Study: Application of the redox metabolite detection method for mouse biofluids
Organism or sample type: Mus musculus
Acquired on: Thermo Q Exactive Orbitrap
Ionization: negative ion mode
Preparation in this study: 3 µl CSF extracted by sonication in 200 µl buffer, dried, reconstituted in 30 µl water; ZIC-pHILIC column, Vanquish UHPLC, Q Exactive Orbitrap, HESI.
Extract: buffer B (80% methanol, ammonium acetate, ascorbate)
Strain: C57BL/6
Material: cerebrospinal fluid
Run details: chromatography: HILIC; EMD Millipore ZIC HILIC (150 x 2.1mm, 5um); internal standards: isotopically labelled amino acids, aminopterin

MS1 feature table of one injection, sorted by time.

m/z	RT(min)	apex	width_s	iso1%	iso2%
298.944	6.28	4.3e4	5	-	-
119.051	6.28	3.1e4	12	-	-
125.025	6.28	2.7e4	24	-	-
225.066	6.28	2.6e4	5	-	-
136.989	6.28	2.5e4	12	-	-
313.025	6.28	2.3e4	11	-	-
336.010	6.30	2.5e4	14	-	-
146.046	6.31	1.8e5	15	-	-
124.997	6.31	1.6e5	8	-	-
177.093	6.31	1.5e5	71	-	-
99.010	6.31	1.5e5	36	-	-
197.988	6.31	1.3e5	92	-	-
124.999	6.31	1.1e5	6	-	-
96.978	6.31	1.0e5	12	-	-
250.021	6.31	6.8e4	12	-	-
271.008	6.31	6.5e4	9	-	-
157.003	6.31	6.2e4	17	-	-
112.989	6.31	6.2e4	53	-	-
309.010	6.31	5.8e4	17	-	-
262.980	6.31	5.8e4	21	-	-
272.003	6.31	5.7e4	14	-	-
337.207	6.31	3.0e4	9	-	-
238.129	6.31	2.8e4	6	-	-
252.938	6.31	2.7e4	17	-	-
142.015	6.31	2.5e4	41	-	-
567.005	6.31	2.1e4	14	-	-
328.926	6.31	2.1e4	15	-	-
202.037	6.31	2.1e4	21	-	-
119.035	6.33	9.4e4	20	-	-
361.043	6.33	5.6e4	24	-	-
261.026	6.33	5.0e4	17	-	-
253.048	6.33	3.9e4	18	-	-
171.019	6.33	2.7e4	18	-	-
170.083	6.33	2.2e4	6	-	-
396.962	6.35	8.7e4	3	-	-
138.021	6.36	1.2e5	57	-	-
93.002	6.36	3.9e4	122	-	-
170.030	6.36	3.5e4	93	-	-
199.098	6.36	3.2e4	21	-	-
180.990	6.36	2.5e4	12	-	-
224.029	6.36	2.3e4	6	-	-
198.006	6.38	3.3e4	63	-	-
150.003	6.38	3.3e4	124	-	-
199.135	6.38	2.7e4	48	-	-
163.114	6.38	2.7e4	48	-	-
221.183	6.38	2.3e4	6	-	-
187.040	6.41	2.0e5	6	-	-
288.993	6.41	4.6e4	27	-	-
201.089	6.41	3.6e4	21	-	-
223.135	6.41	2.5e4	6	-	-
211.135	6.41	2.3e4	17	-	-
87.045	6.43	1.4e5	20	-	-
128.036	6.43	1.3e5	8	-	-
94.984	6.43	8.6e4	8	-	-
137.941	6.43	3.1e4	78	-	-
159.067	6.43	2.8e4	50	-	-
166.023	6.43	2.5e4	17	-	-
107.050	6.43	2.5e4	54	-	-
212.003	6.43	2.3e4	9	-	-
88.041	6.46	3.4e4	134	-	-
173.083	6.46	2.1e4	11	-	-
200.021	6.48	1.8e5	33	8	-
135.945	6.48	8.6e4	69	-	-
226.997	6.48	4.6e4	17	-	-
220.147	6.48	3.9e4	5	-	-
220.937	6.48	3.5e4	12	-	-
217.036	6.48	3.0e4	23	-	-
194.940	6.48	2.7e4	26	-	-
121.051	6.48	2.5e4	14	-	-
311.296	6.48	2.2e4	6	-	-
135.030	6.51	2.3e5	18	-	-
254.016	6.51	2.0e5	23	-	-
96.978	6.51	9.9e4	8	-	-
123.903	6.51	8.0e4	122	-	-
112.986	6.51	5.3e4	62	-	-
163.025	6.51	3.5e4	21	-	-
94.977	6.51	3.5e4	8	-	-
94.993	6.51	3.1e4	41	-	-
93.019	6.51	2.8e4	11	-	-
123.009	6.51	2.6e4	9	-	-
263.041	6.51	2.6e4	24	-	-
184.968	6.53	3.5e4	20	-	-
169.124	6.53	3.4e4	101	-	-
72.993	6.53	2.9e4	29	-	-
199.001	6.53	2.6e4	32	-	-
167.038	6.53	2.3e4	8	-	-
140.036	6.53	2.2e4	8	-	-
327.036	6.55	3.9e4	3	-	-
100.986	6.56	2.2e5	21	-	-
166.055	6.56	2.2e5	23	-	-
93.035	6.56	1.2e5	96	-	-
131.072	6.56	2.5e4	20	-	-
228.999	6.58	1.2e5	27	-	-
159.011	6.58	8.8e4	15	-	-
130.023	6.58	3.8e4	38	-	-
294.994	6.58	3.0e4	14	-	-
107.934	6.58	2.7e4	15	-	-
93.018	6.58	2.7e4	12	-	-
180.959	6.58	2.5e4	21	-	-
113.000	6.58	2.3e4	32	-	-
298.943	6.60	3.4e4	10	-	-
306.985	6.60	2.8e4	4	-	-
242.079	6.61	6.3e4	20	-	-
236.005	6.61	4.8e4	24	-	-
178.096	6.61	2.5e4	15	-	-
207.013	6.61	2.3e4	15	-	-
74.993	6.63	6.7e4	6	-	-
185.084	6.63	3.7e4	92	-	-
275.041	6.63	2.6e4	20	-	-
201.114	6.63	2.6e4	23	-	-
91.029	6.63	2.4e4	6	-	-
163.076	6.63	2.2e4	20	-	-
265.164	6.63	2.2e4	9	-	-
350.871	6.63	2.2e4	11	-	-
154.948	6.66	7.9e4	24	-	-
132.031	6.66	4.9e4	20	-	-
153.031	6.66	4.7e4	32	-	-
147.030	6.68	2.0e5	32	-	-
185.043	6.68	4.0e4	18	-	-
125.900	6.68	3.1e4	17	-	-
134.865	6.68	2.5e4	6	-	-
212.003	6.68	2.4e4	12	-	-
327.036	6.68	2.4e4	3	-	-
111.045	6.68	2.4e4	24	-	-
132.929	6.68	2.2e4	6	-	-
257.981	6.70	5.6e4	3	-	-
306.985	6.70	4.5e4	3	-	-
172.958	6.71	2.2e5	27	-	-
188.940	6.71	1.3e5	23	-	-
223.029	6.71	8.8e4	24	-	-
222.098	6.71	5.6e4	15	-	-
93.019	6.71	3.9e4	14	-	-
132.868	6.71	3.8e4	56	-	-
225.036	6.71	3.0e4	14	-	-
161.046	6.74	3.1e4	36	-	-
196.011	6.74	2.2e4	8	-	-
204.914	6.76	6.2e4	23	-	-
113.025	6.76	4.6e4	100	-	-
305.213	6.76	3.4e4	20	-	-
173.082	6.76	2.6e4	14	-	-
95.981	6.79	1.6e5	12	-	-
129.056	6.79	8.7e4	166	-	-
244.066	6.79	5.6e4	21	-	-
131.035	6.79	5.1e4	118	-	-
299.045	6.79	3.0e4	5	-	-
151.027	6.81	1.8e5	21	-	-
152.991	6.81	1.2e5	6	-	-
127.004	6.81	6.7e4	20	-	-
250.151	6.81	3.7e4	3	-	-
124.005	6.81	2.5e4	12	-	-
125.098	6.81	2.5e4	32	-	-
149.046	6.81	2.3e4	11	-	-
125.061	6.81	2.2e4	29	-	-
306.986	6.83	1.9e5	3	-	-
257.982	6.83	1.7e5	3	-	-
162.960	6.84	1.1e5	72	-	-
235.171	6.84	7.6e4	39	-	-
137.968	6.84	6.6e4	119	-	-
298.914	6.84	5.8e4	15	-	-
164.066	6.84	4.7e4	8	-	-
233.031	6.84	4.6e4	9	-	-
222.915	6.84	4.6e4	21	-	-
334.897	6.84	4.4e4	42	-	-
244.906	6.84	4.4e4	24	-	-
265.044	6.84	3.4e4	20	-	-
196.011	6.84	2.6e4	36	-	-
280.904	6.84	2.5e4	32	-	-
282.912	6.84	2.4e4	14	-	-
249.150	6.86	6.9e4	140	-	-
194.940	6.86	4.3e4	45	-	-
199.135	6.86	3.0e4	8	-	-
178.096	6.86	2.1e4	11	-	-
166.054	6.89	1.9e5	6	-	-
205.160	6.89	7.5e4	71	-	-
260.929	6.89	2.8e4	15	-	-
96.970	6.89	2.5e4	12	-	-
163.113	6.89	2.4e4	24	-	-
147.031	6.91	1.9e5	11	-	-
154.948	6.91	1.1e5	53	-	-
152.996	6.91	9.9e4	17	-	-
258.921	6.91	6.3e4	44	-	-
185.155	6.91	6.2e4	63	-	-
320.896	6.91	5.3e4	23	-	-
312.915	6.91	3.9e4	3	-	-
233.078	6.91	3.7e4	14	-	-
173.958	6.91	3.0e4	32	-	-
283.079	6.91	2.6e4	14	-	-
153.093	6.91	2.2e4	8	-	-
160.026	6.94	4.3e4	23	-	-
180.958	6.94	3.9e4	35	-	-
296.074	6.94	3.4e4	14	-	-
93.019	6.94	3.3e4	12	-	-
143.047	6.94	3.1e4	21	-	-
207.012	6.94	2.4e4	6	-	-
116.935	6.94	2.3e4	21	-	-
187.098	6.96	6.6e4	23	-	-
173.057	6.96	6.2e4	17	-	-
198.955	6.96	6.1e4	63	-	-
276.932	6.96	4.0e4	20	-	-
94.993	6.96	3.3e4	62	-	-
159.030	6.96	2.5e4	29	-	-
177.041	6.96	2.3e4	11	-	-
125.036	6.96	2.2e4	35	-	-
170.046	6.96	2.2e4	9	-	-
128.035	6.99	1.5e5	26	-	-
169.099	6.99	3.6e4	27	-	-
310.878	6.99	3.2e4	37	-	-
262.908	6.99	3.0e4	21	-	-
360.889	6.99	2.9e4	28	-	-
246.930	6.99	2.9e4	29	-	-
126.020	6.99	2.7e4	50	-	-
182.964	6.99	2.2e4	14	-	-
306.985	7.01	2.1e5	3	-	-
188.940	7.01	1.6e5	48	-	-
200.020	7.01	1.2e5	8	-	-
269.078	7.01	6.7e4	5	-	-
215.020	7.01	5.9e4	20	-	-
298.943	7.01	5.6e4	3	-	-
186.041	7.01	4.0e4	9	-	-
275.041	7.01	2.8e4	14	-	-
124.004	7.01	2.8e4	9	-	-
236.979	7.01	2.4e4	3	-	-
350.871	7.01	2.2e4	18	-	-
235.954	7.01	2.2e4	16	-	-
134.973	7.01	2.2e4	32	-	-
145.015	7.04	1.7e5	27	-	-
99.020	7.04	2.8e4	18	-	-
172.025	7.04	2.7e4	29	-	-
166.055	7.06	2.3e5	20	-	-
116.072	7.06	1.8e5	17	-	-
95.980	7.06	1.6e5	9	-	-
96.978	7.06	1.1e5	9	-	-
146.966	7.06	5.5e4	45	-	-
166.041	7.06	3.1e4	23	-	-
144.976	7.06	2.7e4	24	-	-
140.966	7.06	2.4e4	27	-	-
157.051	7.06	2.3e4	15	-	-
228.932	7.09	1.7e5	67	-	-
159.067	7.09	3.3e4	45	-	-
113.061	7.09	3.3e4	125	-	-
123.009	7.09	2.6e4	8	-	-
121.041	7.09	2.6e4	23	-	-
337.206	7.09	2.3e4	8	-	-
241.218	7.11	1.9e5	74	-	-
297.048	7.11	1.7e5	65	19	-
298.943	7.11	9.6e4	4	-	-
105.015	7.11	8.5e4	6	-	-
285.073	7.11	6.1e4	21	-	-
137.037	7.11	5.9e4	142	-	-
294.904	7.11	5.2e4	52	-	-
239.140	7.11	5.1e4	24	-	-
290.052	7.11	4.2e4	15	-	-
134.047	7.11	4.1e4	9	-	-
184.968	7.11	3.5e4	50	-	-
93.019	7.11	3.5e4	12	-	-
287.005	7.11	3.4e4	3	-	-
176.020	7.11	2.8e4	11	-	-
257.240	7.11	2.7e4	5	-	-
257.925	7.11	2.5e4	5	-	-
77.970	7.11	2.3e4	6	-	-
201.114	7.11	2.2e4	24	-	-
173.119	7.11	2.2e4	8	-	-
153.092	7.11	2.2e4	8	-	-
364.992	7.13	4.8e4	3	-	-
248.059	7.13	2.7e4	6	-	-
135.030	7.14	2.3e5	35	-	-
169.992	7.14	1.5e5	6	-	-
426.938	7.14	1.2e5	3	-	-
122.968	7.14	1.1e5	81	-	-
86.000	7.14	1.1e5	30	-	-
140.978	7.14	1.0e5	62	-	-
416.948	7.14	8.3e4	3	-	-
260.993	7.14	7.5e4	3	-	-
127.004	7.14	6.7e4	9	-	-
327.036	7.14	6.2e4	3	-	-
213.186	7.14	6.1e4	72	-	-
353.201	7.14	3.5e4	8	-	-
400.869	7.14	3.3e4	8	-	-
227.020	7.14	3.0e4	11	-	-
217.036	7.16	1.8e5	23	-	-
124.988	7.16	1.1e5	11	-	-
128.997	7.16	9.1e4	87	-	-
204.914	7.16	6.1e4	48	-	-
253.218	7.19	2.3e5	73	-	-
107.024	7.19	1.1e5	9	-	-
156.943	7.19	6.2e4	72	-	-
116.080	7.19	2.7e4	53	-	-
212.003	7.19	2.2e4	12	-	-
165.077	7.21	3.7e4	12	-	-
173.082	7.21	2.6e4	29	-	-
107.934	7.21	2.3e4	18	-	-
166.023	7.21	2.3e4	14	-	-
120.070	7.24	1.1e5	6	-	-
155.109	7.24	4.5e4	158	-	-
166.041	7.24	3.4e4	39	-	-
183.103	7.24	3.2e4	41	-	-
105.023	7.26	1.3e5	15	-	-
232.966	7.26	4.8e4	18	-	-
297.010	7.26	3.6e4	15	-	-
105.010	7.26	3.2e4	8	-	-
285.974	7.26	3.1e4	18	-	-
213.144	7.26	2.2e4	29	-	-
305.033	7.26	2.2e4	3	-	-
259.985	7.28	5.3e4	3	-	-
416.948	7.28	3.1e4	3	-	-
75.009	7.29	1.3e5	41	-	-
286.971	7.29	1.3e5	20	-	-
105.015	7.29	1.1e5	6	-	-
221.036	7.29	9.6e4	16	-	-
105.024	7.29	7.8e4	12	-	-
240.015	7.29	7.5e4	18	-	-
105.026	7.29	7.2e4	8	-	-
127.004	7.29	6.7e4	11	-	-
298.944	7.29	6.5e4	3	-	-
105.028	7.29	5.4e4	6	-	-
426.938	7.29	4.8e4	3	-	-
166.994	7.29	4.3e4	21	-	-
72.993	7.29	3.9e4	24	-	-
230.975	7.29	3.0e4	14	-	-
153.020	7.29	3.0e4	17	-	-
123.056	7.29	2.7e4	26	-	-
112.999	7.29	2.5e4	33	-	-
105.029	7.29	2.4e4	11	-	-
107.024	7.31	1.5e5	14	-	-
96.978	7.31	1.1e5	11	-	-
219.021	7.31	4.2e4	11	-	-
206.031	7.31	3.4e4	23	-	-
244.047	7.31	3.4e4	19	-	-
146.976	7.31	3.0e4	11	-	-
94.977	7.31	2.7e4	8	-	-
272.958	7.31	2.5e4	15	-	-
164.986	7.31	2.5e4	17	-	-
157.051	7.31	2.1e4	6	-	-
87.045	7.34	1.4e5	81	-	-
233.029	7.34	1.3e5	24	-	-
207.997	7.34	9.8e4	23	-	-
90.971	7.34	9.7e4	75	-	-
303.985	7.34	5.0e4	16	-	-
93.019	7.34	3.4e4	11	-	-
105.032	7.34	2.4e4	11	-	-
212.024	7.34	2.2e4	11	-	-
189.997	7.36	1.5e5	24	-	-
131.016	7.36	5.0e4	18	-	-
179.989	7.36	4.9e4	57	-	-
145.124	7.36	4.2e4	124	-	-
127.040	7.36	4.0e4	45	-	-
117.056	7.36	3.2e4	47	-	-
209.993	7.36	2.5e4	15	-	-
247.046	7.36	2.5e4	8	-	-
104.991	7.36	2.3e4	12	-	-
277.057	7.38	8.2e4	27	-	-
330.980	7.38	6.1e4	15	-	-
147.030	7.39	1.8e5	23	-	-
304.981	7.39	1.7e5	20	-	-
128.035	7.39	1.6e5	17	-	-
298.943	7.39	6.8e4	3	-	-
331.051	7.39	5.3e4	21	23	-
149.046	7.39	4.9e4	21	-	-
416.948	7.39	4.8e4	5	-	-
426.938	7.39	4.3e4	2	-	-
114.020	7.39	3.3e4	48	-	-
364.992	7.39	3.1e4	3	-	-
197.009	7.39	3.1e4	15	-	-
278.985	7.39	2.7e4	20	-	-
149.098	7.39	2.7e4	100	-	-
305.032	7.39	2.4e4	3	-	-
260.041	7.39	2.4e4	9	-	-
260.993	7.39	2.4e4	5	-	-
294.135	7.39	2.3e4	21	-	-
170.082	7.39	2.3e4	6	-	-
292.192	7.39	2.2e4	5	-	-
120.070	7.41	2.0e5	17	-	-
129.092	7.41	1.5e5	50	-	-
245.078	7.41	1.1e5	15	-	-
91.040	7.41	2.8e4	94	-	-
199.098	7.41	2.4e4	47	-	-
263.058	7.41	2.4e4	9	-	-
223.134	7.41	2.3e4	18	-	-
133.066	7.41	2.2e4	32	-	-
264.077	7.41	2.1e4	10	-	-
151.061	7.44	1.5e5	20	-	-
352.089	7.44	5.0e4	30	-	-
279.036	7.44	2.8e4	16	-	-
187.061	7.44	2.2e4	11	-	-
212.076	7.46	7.5e4	20	-	-
127.004	7.46	6.8e4	6	-	-
265.074	7.46	6.4e4	14	-	-
170.028	7.46	4.1e4	50	-	-
189.041	7.46	3.3e4	15	-	-
252.068	7.46	3.2e4	17	-	-
167.038	7.46	2.3e4	15	-	-
167.852	7.49	7.1e4	14	-	-
169.098	7.49	3.0e4	20	-	-
173.958	7.49	2.6e4	14	-	-
226.761	7.49	2.5e4	12	-	-
194.082	7.49	2.4e4	20	-	-
169.992	7.51	1.4e5	6	16	-
200.020	7.51	9.9e4	6	-	-
169.850	7.51	9.4e4	12	-	-
298.943	7.51	9.3e4	3	-	-
